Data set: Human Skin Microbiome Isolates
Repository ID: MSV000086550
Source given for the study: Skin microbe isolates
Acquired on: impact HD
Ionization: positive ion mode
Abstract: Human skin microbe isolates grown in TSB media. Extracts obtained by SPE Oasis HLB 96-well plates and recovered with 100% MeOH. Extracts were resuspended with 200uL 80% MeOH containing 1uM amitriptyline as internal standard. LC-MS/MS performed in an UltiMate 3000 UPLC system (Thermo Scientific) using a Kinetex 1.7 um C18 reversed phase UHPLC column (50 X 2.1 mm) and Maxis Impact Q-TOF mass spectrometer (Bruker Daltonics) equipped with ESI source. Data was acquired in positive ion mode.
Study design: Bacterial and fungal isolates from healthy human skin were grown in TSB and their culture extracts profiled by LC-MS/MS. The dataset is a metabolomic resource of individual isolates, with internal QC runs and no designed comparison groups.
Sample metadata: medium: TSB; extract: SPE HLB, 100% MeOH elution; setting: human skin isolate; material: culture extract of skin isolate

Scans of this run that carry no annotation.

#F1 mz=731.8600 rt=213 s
263.1253;100%, 226.1389;20%, 264.1286;18%, 217.1164;15%, 714.3850;15%, 166.0644;9%, 340.1237;9%, 70.0306;7%, 715.3895;6%, 209.0746;5%, 326.1618;5%, 585.3385;4%, 245.1129;4%, 459.2013;4%, 389.2118;4%, 487.1983;4%, 374.1638;4%, 392.1750;3%, 588.3026;3%, 227.1419;3%, 169.1115;3%, 489.2321;3%, 120.0534;2%, 181.0770;2%, 360.1834;2%, 197.1097;2%, 129.0765;2%, 167.0633;2%

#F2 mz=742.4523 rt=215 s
189.0673;100%, 211.1261;77%, 441.3023;72%, 183.1294;69%, 155.0589;46%, 742.4525;37%, 169.1117;36%, 473.2718;34%, 229.1385;34%, 324.2184;33%, 231.1552;28%, 625.3712;24%, 512.2838;22%, 302.1395;21%, 442.3058;21%, 484.2870;21%, 120.0534;20%, 399.1967;20%, 284.1258;19%, 245.1117;19%, 217.1159;18%, 86.0640;17%, 409.2015;16%, 263.1253;16%, 127.0602;15%, 70.0306;15%, 597.3782;15%, 739.3746;14%

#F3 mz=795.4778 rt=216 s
795.4782;100%, 231.1543;74%, 441.3026;56%, 280.1527;46%, 211.1264;45%, 86.0643;39%, 183.1294;35%, 393.2428;35%, 326.1608;34%, 680.3939;32%, 439.2499;28%, 227.0868;27%, 199.0887;26%, 421.2385;26%, 478.2622;26%, 308.1490;25%, 324.2185;23%, 566.3173;22%, 736.9343;21%, 496.2733;21%, 680.8955;20%, 70.0305;19%, 737.4391;19%, 209.0742;18%, 552.3190;18%, 614.8450;17%, 566.8177;16%, 169.1124;16%

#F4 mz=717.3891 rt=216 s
245.0982;100%, 409.2021;57%, 583.3234;55%, 508.2737;52%, 381.2059;28%, 584.3264;21%, 169.1119;19%, 455.2613;17%, 310.1289;17%, 607.3451;17%, 509.2772;16%, 480.2783;14%, 246.1016;14%, 410.2051;14%, 342.1720;13%, 682.3937;8%, 472.2880;8%, 555.3295;7%, 608.3481;7%, 296.1850;6%, 197.1096;6%, 292.1175;6%, 456.2648;6%, 382.2091;5%, 486.2673;5%, 427.2653;5%, 585.3293;4%, 481.2806;4%

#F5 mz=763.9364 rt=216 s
360.1837;100%, 707.3942;37%, 707.8948;31%, 361.1870;26%, 263.1255;24%, 763.9351;24%, 211.1266;17%, 708.3954;15%, 183.1290;15%, 708.8969;5%, 126.0285;4%, 264.1286;4%, 70.0304;4%, 382.1670;4%, 308.1856;4%, 362.1895;4%, 658.8654;3%, 195.0943;3%, 459.2556;3%, 751.4407;3%, 443.2831;3%, 659.3664;3%, 86.0644;3%, 212.1294;2%, 638.3499;2%, 197.1098;2%

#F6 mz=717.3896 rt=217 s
245.0981;100%, 409.2024;57%, 583.3229;52%, 508.2739;49%, 381.2065;26%, 584.3260;21%, 169.1121;20%, 310.1293;17%, 455.2620;17%, 607.3438;16%, 509.2776;16%, 410.2059;14%, 480.2780;14%, 246.1012;14%, 189.0674;13%, 342.1718;12%, 472.2879;7%, 555.3304;7%, 682.3937;7%, 197.1100;6%, 382.2105;6%, 292.1164;6%, 456.2647;6%, 70.0304;5%, 427.2664;5%, 608.3475;5%, 296.1848;5%, 355.1519;5%

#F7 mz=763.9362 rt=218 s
360.1833;100%, 707.3936;39%, 707.8943;33%, 263.1253;24%, 763.9357;24%, 361.1868;24%, 708.3958;16%, 211.1263;16%, 183.1292;15%, 70.0306;5%, 708.8964;5%, 126.0290;4%, 382.1656;4%, 264.1281;4%, 308.1860;4%, 658.8641;3%, 86.0646;3%, 362.1883;3%, 751.4363;3%, 195.0941;3%, 459.2559;3%, 659.3669;3%, 184.1322;2%, 197.1097;2%, 212.1291;2%, 527.7967;2%

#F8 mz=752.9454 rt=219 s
360.1835;100%, 263.1254;32%, 361.1866;23%, 751.4388;5%, 264.1285;5%, 638.3516;4%, 362.1894;3%, 459.2555;3%, 195.0941;2%, 211.1266;2%, 197.1097;2%, 308.1863;2%, 537.3011;2%, 70.0306;2%

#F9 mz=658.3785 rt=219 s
245.0984;100%, 583.3229;39%, 342.1725;22%, 455.2601;20%, 584.3263;15%, 246.1020;13%, 70.0305;10%, 472.2884;10%, 217.1164;8%, 427.2651;8%, 120.0537;8%, 169.1119;8%, 211.1270;8%, 183.1293;7%, 638.3535;7%, 555.3273;6%, 486.2681;6%, 343.1751;6%, 308.1856;6%, 456.2650;5%, 195.0938;5%, 314.1763;5%, 358.2034;5%, 197.1092;5%, 86.0645;5%, 409.2360;5%, 424.7419;4%, 537.3017;4%

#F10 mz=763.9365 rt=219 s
360.1835;100%, 707.3930;37%, 707.8947;31%, 263.1249;26%, 361.1870;24%, 183.1290;18%, 763.9355;17%, 708.3954;16%, 211.1262;16%, 189.0674;11%, 708.8973;5%, 70.0304;4%, 382.1670;4%, 308.1854;4%, 264.1295;4%, 86.0643;4%, 459.2552;3%, 362.1903;3%, 188.0836;3%, 658.8667;3%, 751.4378;3%, 126.0287;3%, 229.1386;3%, 659.3668;3%, 184.1327;3%, 212.1299;2%, 195.0953;2%, 421.2755;2%

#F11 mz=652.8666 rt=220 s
409.2021;100%, 508.2740;77%, 583.3235;69%, 381.2064;56%, 169.1121;45%, 455.2610;43%, 342.1721;41%, 116.0430;37%, 310.1291;36%, 584.3259;27%, 607.3449;25%, 227.0866;24%, 410.2057;23%, 480.2784;23%, 509.2769;23%, 226.1024;18%, 427.2654;15%, 197.1096;15%, 292.1176;14%, 245.1065;13%, 456.2638;13%, 472.2873;13%, 296.1856;12%, 382.2094;12%, 555.3298;12%, 120.0537;11%, 242.1353;10%, 70.0305;10%

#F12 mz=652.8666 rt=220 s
409.2020;100%, 508.2739;73%, 583.3228;65%, 381.2059;56%, 169.1120;50%, 455.2609;44%, 342.1722;43%, 116.0428;42%, 310.1289;40%, 227.0863;24%, 410.2053;23%, 584.3254;23%, 480.2786;23%, 509.2775;22%, 607.3450;21%, 226.1020;19%, 427.2647;17%, 197.1095;17%, 292.1169;16%, 245.1087;16%, 296.1851;15%, 472.2882;14%, 456.2638;13%, 382.2083;13%, 120.0535;12%, 555.3291;12%, 70.0306;12%, 86.0645;12%

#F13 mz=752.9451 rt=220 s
360.1834;100%, 263.1251;32%, 361.1866;25%, 751.4380;5%, 264.1288;5%, 638.3518;5%, 459.2561;3%, 211.1266;3%, 362.1888;3%, 197.1091;2%, 195.0931;2%, 183.1290;2%

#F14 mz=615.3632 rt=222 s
342.1717;100%, 116.0427;96%, 583.3243;86%, 455.2607;74%, 120.0536;47%, 227.0861;45%, 245.1129;36%, 211.1261;34%, 427.2646;34%, 226.1024;33%, 217.1160;32%, 183.1288;31%, 195.0935;30%, 472.2859;29%, 70.0303;29%, 314.1751;29%, 584.3273;28%, 308.1870;25%, 86.0645;25%, 169.1124;24%, 343.1755;23%, 456.2645;21%, 486.2680;19%, 555.3309;18%, 537.3019;18%, 197.1102;18%, 409.2376;16%, 126.0283;16%

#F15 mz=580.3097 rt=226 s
169.1121;100%, 86.0648;83%, 231.1537;63%, 70.0309;48%, 195.0566;36%, 118.0590;34%, 424.2063;33%, 500.2837;32%, 197.1101;25%, 241.0666;20%, 72.0462;19%, 338.1246;18%, 424.8756;18%, 170.1157;17%, 167.0604;17%, 213.0694;17%, 183.1278;16%, 478.2326;16%, 84.0124;16%, 229.1379;16%

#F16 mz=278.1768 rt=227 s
191.0660;100%, 233.1163;81%, 117.0424;71%, 218.0915;70%, 105.0406;63%, 205.0825;57%, 91.0230;46%, 155.0623;44%, 179.0643;38%, 278.1771;36%, 204.0742;32%, 203.0672;31%, 178.0568;31%, 192.0716;27%, 129.0437;23%, 193.0809;17%, 115.0268;15%, 234.1202;12%, 219.0956;12%, 217.0832;11%, 141.0451;10%, 206.0856;9%, 118.0461;7%, 84.0482;7%, 190.0574;6%, 103.0250;6%, 251.0662;6%, 106.0443;6%

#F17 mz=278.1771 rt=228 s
191.0659;100%, 233.1161;82%, 218.0916;71%, 117.0422;65%, 205.0824;57%, 105.0405;56%, 91.0229;48%, 278.1773;39%, 155.0623;39%, 179.0641;38%, 204.0740;32%, 178.0567;28%, 203.0667;28%, 192.0716;24%, 129.0436;23%, 193.0813;17%, 251.0669;16%, 115.0261;15%, 234.1194;13%, 219.0953;12%, 217.0836;11%, 141.0453;9%, 206.0862;8%, 190.0579;6%, 231.0998;6%, 156.0661;6%, 207.0979;5%, 84.0482;5%

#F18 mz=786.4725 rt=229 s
231.1542;100%, 441.3024;78%, 183.1289;70%, 211.1263;68%, 393.2425;50%, 86.0645;49%, 478.2623;47%, 421.2393;46%, 360.1828;41%, 324.2177;36%, 566.3187;35%, 552.3189;29%, 614.8453;27%, 189.0674;26%, 280.1524;24%, 566.8213;24%, 615.3442;23%, 70.0300;23%, 232.1580;23%, 671.8894;22%, 671.3901;21%, 442.3042;20%, 552.8193;20%, 263.1270;15%, 308.1486;14%, 394.2442;13%, 229.1385;12%, 444.2530;12%

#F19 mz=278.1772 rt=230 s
191.0664;100%, 233.1161;79%, 218.0913;72%, 117.0422;69%, 105.0409;61%, 251.0665;60%, 91.0229;58%, 205.0823;52%, 155.0627;46%, 179.0639;37%, 204.0748;37%, 203.0669;34%, 178.0571;34%, 278.1771;34%, 192.0713;30%, 129.0433;27%, 233.0553;21%, 193.0805;18%, 217.0842;15%, 115.0264;12%, 205.0586;12%, 219.0948;12%, 206.0849;12%, 252.0709;11%, 141.0454;10%, 234.1203;10%, 84.0486;9%, 156.0662;6%

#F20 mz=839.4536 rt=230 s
508.2735;100%, 409.2019;74%, 583.3231;49%, 607.3450;45%, 489.2337;30%, 509.2772;28%, 381.2062;27%, 480.2782;22%, 227.0863;19%, 608.3475;17%, 584.3268;17%, 410.2048;17%, 310.1293;14%, 169.1121;14%, 263.1281;13%, 809.4214;12%, 455.2609;11%, 340.1777;11%, 490.2374;8%, 342.1725;7%, 296.1846;6%, 481.2820;6%, 810.4261;6%, 682.3947;6%, 382.2089;6%, 510.2796;6%, 199.0889;5%, 579.3494;5%

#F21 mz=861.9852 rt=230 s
861.9843;100%, 858.9278;78%, 858.4271;59%, 859.4288;47%, 859.9310;22%, 409.2023;18%, 860.4312;12%, 508.2732;12%, 169.1126;10%, 231.1529;6%, 437.1978;6%, 189.0674;6%, 727.3546;6%, 441.3030;6%, 211.1259;6%, 727.8605;6%, 381.2078;5%, 86.0649;4%, 454.1762;4%, 509.2747;4%, 480.2758;4%, 355.1024;4%, 555.2520;4%, 410.2041;4%, 614.3075;4%, 183.1293;4%, 607.3384;4%, 360.1846;4%

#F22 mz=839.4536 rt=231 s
508.2738;100%, 409.2021;82%, 583.3231;51%, 607.3451;39%, 381.2065;34%, 489.2347;30%, 509.2767;29%, 480.2784;23%, 227.0860;23%, 584.3277;19%, 169.1122;18%, 410.2048;18%, 310.1288;18%, 608.3473;14%, 455.2616;13%, 263.1280;12%, 340.1768;12%, 809.4236;11%, 342.1726;9%, 490.2386;9%, 382.2092;8%, 296.1849;8%, 268.1888;7%, 481.2814;6%, 810.4256;6%, 197.1089;6%, 199.0891;6%, 292.1176;6%

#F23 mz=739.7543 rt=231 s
583.3228;100%, 189.0670;76%, 227.0855;71%, 263.1270;60%, 489.2353;44%, 86.0646;42%, 150.0344;41%, 584.3253;39%, 455.2617;35%, 342.1729;33%, 199.0887;27%, 229.1376;26%, 211.1266;26%, 183.1288;24%, 340.1787;20%, 424.7424;20%, 719.3703;18%, 70.0302;18%, 486.2694;17%, 718.3613;17%, 523.8117;15%, 456.2619;15%, 72.0461;15%, 245.1139;15%, 573.3477;15%, 120.0539;15%, 555.3250;14%, 490.2365;14%

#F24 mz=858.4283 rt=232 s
858.4257;100%, 189.0672;62%, 409.2023;42%, 437.1986;41%, 231.1538;35%, 360.1833;33%, 169.1122;31%, 211.1256;28%, 86.0641;23%, 183.1286;23%, 508.2717;22%, 550.2859;21%, 229.1387;20%, 263.1256;18%, 441.3033;18%, 338.1241;16%, 197.1093;15%, 245.1711;15%, 454.1777;14%, 120.0546;14%, 227.0860;14%, 70.0305;14%, 381.2058;13%, 856.4530;12%, 855.9377;12%, 583.3233;12%, 244.1132;12%, 607.3275;12%

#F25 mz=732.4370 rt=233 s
231.1540;100%, 189.0673;67%, 86.0644;65%, 313.1642;51%, 211.1266;41%, 441.3026;38%, 200.0731;34%, 183.1290;33%, 370.1890;32%, 172.0755;28%, 461.2652;27%, 560.8082;27%, 517.8079;20%, 324.2169;20%, 561.3101;19%, 70.0304;17%, 512.2812;16%, 518.3083;16%, 232.1569;15%, 461.7655;13%, 722.4218;12%, 617.3513;12%, 711.3956;12%, 503.8090;11%, 617.8534;11%, 442.3051;11%, 404.7213;11%, 412.7356;10%

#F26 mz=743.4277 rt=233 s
743.4274;100%, 693.8986;8%, 189.0673;5%, 694.3965;5%, 231.1540;5%, 86.0639;4%, 693.4207;4%, 211.1263;3%, 441.3011;3%, 694.8953;3%, 183.1295;3%, 70.0306;2%, 718.3661;2%, 583.3220;2%, 263.1258;2%, 313.1652;2%, 370.1919;2%, 227.0869;2%, 172.0768;1%, 628.3472;1%, 229.1377;1%, 718.8678;1%, 380.1523;1%, 643.8818;1%, 614.3442;1%, 200.0761;1%, 684.8896;1%, 324.2192;1%

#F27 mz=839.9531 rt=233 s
508.2735;100%, 409.2013;92%, 381.2055;44%, 189.0667;40%, 583.3253;36%, 360.1833;36%, 607.3441;36%, 263.1259;34%, 489.2320;33%, 227.0864;32%, 584.3147;32%, 480.2807;25%, 310.1287;24%, 410.2054;24%, 509.2767;21%, 169.1109;20%, 86.0644;18%, 608.3504;16%, 229.1374;16%, 197.1094;15%, 455.2613;14%, 115.0580;14%, 245.1122;13%, 183.1290;13%, 231.1520;13%, 211.1275;12%, 341.1775;12%, 342.1733;12%

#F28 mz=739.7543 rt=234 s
189.0670;100%, 86.0644;85%, 693.9001;81%, 231.1538;81%, 694.3969;65%, 693.4186;63%, 736.4101;52%, 211.1263;49%, 718.3646;47%, 583.3214;45%, 263.1263;43%, 183.1288;36%, 441.3016;34%, 70.0301;32%, 718.8663;31%, 229.1378;30%, 227.0860;30%, 644.0113;30%, 737.4079;28%, 614.3406;26%, 172.0767;26%, 313.1668;24%, 584.3243;24%, 694.8936;23%, 200.0727;22%, 370.1916;21%, 560.8079;21%, 342.1749;20%

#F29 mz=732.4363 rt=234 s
231.1541;100%, 86.0644;81%, 189.0671;67%, 313.1647;56%, 211.1259;46%, 200.0734;41%, 183.1290;40%, 441.3026;38%, 370.1902;38%, 172.0756;32%, 560.8102;26%, 461.2662;23%, 70.0303;22%, 324.2178;20%, 561.3104;20%, 517.8083;17%, 512.2823;17%, 232.1574;16%, 461.7642;14%, 711.3972;14%, 404.7190;13%, 398.7374;12%, 518.3090;12%, 314.1688;12%, 412.7380;12%, 617.3512;11%, 442.3049;11%, 376.2076;10%

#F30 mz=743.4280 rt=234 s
743.4273;100%, 189.0668;10%, 693.9013;6%, 694.4044;5%, 86.0641;5%, 718.3651;4%, 229.1395;4%, 231.1548;4%, 183.1292;4%, 693.4174;4%, 211.1263;4%, 718.8630;4%, 263.1248;3%, 719.3656;3%, 70.0306;2%, 441.3024;2%, 155.0588;2%, 120.0526;2%, 370.1879;2%, 583.3214;2%, 171.0549;2%, 227.0879;2%, 200.0734;2%, 614.3494;2%, 380.1542;2%, 741.3713;1%, 740.3651;1%, 360.1840;1%

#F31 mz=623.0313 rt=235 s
623.0317;100%, 540.0038;98%, 477.9851;35%, 558.0150;31%, 393.9636;21%, 475.9892;19%, 455.9828;19%, 415.9664;13%, 331.9437;11%, 189.0670;11%, 413.9697;10%, 541.0064;9%, 351.9504;8%, 289.9315;7%, 457.9780;6%, 373.9576;4%, 353.9465;4%, 329.9479;4%, 333.9397;4%

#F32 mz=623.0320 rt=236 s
623.0312;100%, 540.0039;95%, 477.9847;37%, 558.0142;33%, 475.9886;21%, 455.9826;20%, 393.9631;19%, 415.9662;16%, 413.9723;14%, 331.9433;12%, 541.0058;11%, 189.0668;10%, 351.9506;8%, 289.9311;7%, 353.9480;6%, 457.9802;6%, 125.9654;5%, 352.9361;4%, 373.9557;4%, 269.9253;4%, 478.9832;4%, 291.9284;4%

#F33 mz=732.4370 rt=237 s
189.0670;100%, 644.0103;24%, 263.1256;17%, 86.0639;13%, 231.1559;12%, 229.1385;8%, 86.0272;8%, 211.1264;7%, 120.0533;7%, 227.0856;6%, 313.1653;6%, 680.3952;6%, 183.1280;6%, 226.1369;6%, 171.0532;6%, 370.1523;5%, 155.0573;5%, 360.1825;5%, 342.1575;5%, 190.0703;5%, 583.3243;5%, 200.0761;5%, 318.1393;5%, 601.3390;5%, 622.0322;5%, 70.0316;4%, 299.1471;4%, 115.0595;4%

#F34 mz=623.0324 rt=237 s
540.0037;100%, 623.0324;97%, 477.9849;38%, 558.0157;32%, 189.0673;26%, 393.9639;26%, 475.9898;25%, 455.9826;19%, 415.9662;16%, 413.9702;15%, 331.9431;13%, 541.0053;10%, 351.9507;9%, 289.9319;8%, 457.9805;5%, 290.9157;5%, 373.9578;5%, 291.9271;5%, 171.0549;5%, 395.9591;5%, 125.9648;4%, 287.9370;4%, 478.9828;4%, 353.9464;4%, 269.9245;4%, 329.9494;4%, 86.0281;4%

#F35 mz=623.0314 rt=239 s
623.0322;100%, 540.0047;95%, 477.9860;40%, 558.0161;34%, 475.9894;24%, 393.9630;20%, 455.9824;20%, 413.9698;14%, 415.9670;14%, 331.9438;13%, 541.0080;12%, 351.9507;11%, 189.0677;8%, 289.9312;7%, 457.9798;6%, 269.9233;6%, 478.9847;5%, 287.9372;5%, 291.9258;5%, 273.1206;5%, 353.9472;4%, 183.1291;4%, 395.9590;4%, 329.9491;4%

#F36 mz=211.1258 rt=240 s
193.0565;100%, 169.0535;97%, 154.0502;33%, 211.1247;30%, 70.0305;23%, 138.1019;23%, 167.0391;20%, 98.0302;16%, 194.0592;16%, 114.0633;12%, 168.0446;11%, 192.0494;10%, 183.1294;9%, 185.0509;9%, 86.0656;8%, 170.0573;8%, 140.0229;5%, 137.0456;5%, 115.0255;4%, 130.9745;4%, 195.0701;3%, 155.0556;3%, 183.0312;3%, 99.0354;3%, 166.0421;3%, 112.0006;2%, 153.0433;2%, 72.0103;2%

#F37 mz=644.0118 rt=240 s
189.0665;100%, 86.0641;63%, 120.0540;46%, 171.0562;45%, 318.1356;42%, 129.0766;41%, 169.1114;35%, 327.1805;34%, 188.0823;32%, 70.0304;31%, 263.1247;27%, 211.1266;25%, 186.1008;23%, 86.0275;22%, 384.2075;22%, 214.0892;19%, 244.1143;19%, 143.0572;18%, 229.1386;18%, 290.1379;18%, 155.0568;18%, 110.0442;18%, 573.3328;17%, 183.1279;16%, 644.0126;16%, 488.2471;16%, 460.2513;14%, 601.3409;13%

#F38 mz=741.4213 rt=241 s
283.0949;100%, 380.1526;94%, 255.0983;52%, 493.2409;24%, 381.1561;24%, 284.0983;18%, 227.1013;11%, 465.2442;9%, 256.1015;9%, 494.2430;9%, 231.1537;5%, 606.3282;4%, 183.1291;3%, 382.1575;3%, 466.2478;3%, 211.1263;3%, 86.0643;2%, 607.3299;2%, 285.1016;2%, 441.3011;2%

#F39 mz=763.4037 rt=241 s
763.4023;100%, 463.2852;20%, 664.3319;14%, 745.3934;10%, 646.3207;8%, 746.3915;5%, 665.3339;5%, 464.2857;5%, 380.1534;4%, 364.2109;4%, 283.0954;4%, 189.0672;4%, 618.3221;3%, 551.2467;3%, 255.0987;2%, 647.3265;2%, 533.2382;2%, 666.3375;2%, 381.1568;2%, 171.0554;2%, 229.1367;2%, 70.0303;1%, 263.1256;1%, 532.2508;1%, 747.3966;1%, 183.1283;1%, 717.3979;1%, 619.3351;1%

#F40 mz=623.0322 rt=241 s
540.0041;100%, 623.0320;93%, 477.9854;39%, 558.0153;32%, 475.9886;20%, 393.9641;19%, 455.9831;17%, 413.9709;14%, 415.9660;13%, 331.9440;13%, 541.0084;10%, 289.9316;7%, 457.9783;6%, 351.9517;6%, 287.9355;5%, 353.9470;5%, 189.0672;5%, 290.9148;5%, 478.9794;4%, 395.9599;4%, 559.0190;4%, 333.9395;4%

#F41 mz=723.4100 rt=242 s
283.0952;100%, 380.1525;77%, 255.0978;64%, 189.0676;36%, 381.1565;25%, 284.0981;20%, 227.0997;19%, 493.2406;17%, 256.1026;14%, 120.0533;12%, 229.1385;10%, 211.1262;9%, 129.0753;9%, 183.1290;9%, 171.0541;9%, 263.1261;8%, 86.0647;8%, 494.2428;8%, 70.0295;8%, 318.1307;6%, 549.3033;6%, 127.0610;6%, 342.1535;6%, 86.0284;6%, 573.3377;6%, 601.3343;6%, 370.1526;5%, 257.0654;5%

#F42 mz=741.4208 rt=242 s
283.0950;100%, 380.1529;80%, 255.0981;50%, 284.0987;21%, 381.1577;21%, 493.2410;21%, 227.1010;10%, 256.1018;8%, 465.2463;7%, 494.2426;7%, 231.1551;6%, 183.1285;5%, 606.3253;4%, 211.1263;4%, 285.0994;3%, 86.0641;3%, 382.1610;3%, 466.2482;3%, 441.3025;3%, 70.0304;2%, 120.0525;2%, 263.1252;2%, 189.0662;2%

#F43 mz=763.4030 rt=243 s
763.4020;100%, 189.0670;28%, 463.2846;19%, 664.3320;18%, 229.1383;16%, 86.0644;16%, 244.1138;14%, 745.3960;14%, 211.1237;11%, 70.0307;10%, 263.1248;9%, 169.1122;9%, 183.1284;9%, 646.3242;9%, 129.0761;9%, 342.2290;8%, 171.0544;8%, 120.0540;8%, 136.0485;7%, 665.3332;7%, 245.1049;6%, 364.2138;6%, 115.0596;6%, 360.1864;6%, 155.0562;5%, 226.1390;4%, 187.0509;4%, 618.3191;4%

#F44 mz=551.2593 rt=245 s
280.1317;100%, 308.1283;31%, 281.1350;26%, 244.1134;13%, 229.1380;13%, 309.1297;9%, 213.0493;8%, 549.3707;7%, 211.1254;7%, 147.0527;6%, 185.0526;5%, 129.0760;5%, 183.1282;4%, 263.1252;4%, 70.0299;3%, 548.3669;3%, 296.0874;3%, 282.1370;2%, 86.0648;2%, 262.1215;2%

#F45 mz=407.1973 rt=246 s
407.1974;100%, 351.1322;15%, 352.1363;3%, 350.1272;1%, 308.1111;1%, 263.0667;1%, 405.2474;1%, 164.9629;1%, 363.2077;1%, 120.0534;1%, 322.1327;1%, 333.1599;1%, 404.2450;1%, 170.0340;1%

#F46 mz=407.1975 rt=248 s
407.1976;100%, 351.1329;16%, 352.1370;3%, 405.2201;2%, 308.1130;1%, 120.0525;1%, 405.2473;1%, 263.0697;1%, 211.1243;1%, 129.0752;1%, 350.1223;1%, 70.0297;1%, 231.1078;1%, 178.9975;1%, 293.0896;1%, 112.9927;1%, 202.0246;1%, 333.1568;1%, 136.0476;1%, 353.1346;1%, 160.9913;1%, 169.1130;1%, 84.0482;1%

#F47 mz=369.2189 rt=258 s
175.0908;100%, 221.0996;86%, 161.0733;32%, 84.9960;31%, 351.2080;18%, 203.0877;17%, 188.0635;16%, 165.0321;15%, 133.0754;13%, 193.1034;12%, 176.0949;11%, 369.2169;10%, 208.0948;9%, 222.1030;8%, 147.0929;7%, 148.9906;6%, 100.9943;6%, 157.0275;6%, 254.1034;6%, 86.0656;6%, 162.0775;6%, 119.0583;6%, 137.0333;5%, 207.0922;5%, 367.1981;5%, 129.0413;4%, 157.0800;4%, 152.0578;4%

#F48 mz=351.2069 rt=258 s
130.9761;100%, 351.2029;94%, 227.0656;71%, 175.0908;58%, 349.1906;54%, 193.0997;49%, 148.9888;46%, 133.0752;45%, 209.0549;44%, 161.0705;35%, 255.0549;35%, 119.0586;33%, 187.0112;31%, 217.1067;29%, 167.0015;27%, 179.0862;26%, 305.1141;25%, 70.0318;25%, 159.0954;25%

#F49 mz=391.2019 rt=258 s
391.2011;100%, 389.2134;16%, 167.0028;1%, 130.9747;1%, 120.0541;1%, 110.0409;1%, 373.1842;1%, 163.0979;1%

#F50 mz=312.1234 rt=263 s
185.0505;100%, 167.0379;61%, 266.1145;44%, 213.0483;28%, 295.0472;18%, 248.1020;16%, 186.0540;11%, 168.0405;6%, 195.0372;6%, 298.0361;5%, 267.1153;4%, 280.0224;3%, 181.0572;3%, 214.0525;3%, 140.0247;3%, 148.9899;3%, 207.0260;3%, 312.1232;3%, 184.0558;3%, 249.1050;2%, 130.9760;2%

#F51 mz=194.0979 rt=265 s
151.0392;100%, 134.0348;72%, 150.0312;31%, 166.0642;22%, 179.0730;17%, 154.0500;10%, 135.0374;7%, 106.0349;7%, 135.0192;5%, 98.0305;5%, 194.0982;5%, 107.0441;4%, 169.1100;4%, 70.0304;4%, 107.0204;3%, 152.0428;3%, 153.0431;2%, 164.0490;2%, 180.0790;2%, 167.0653;2%
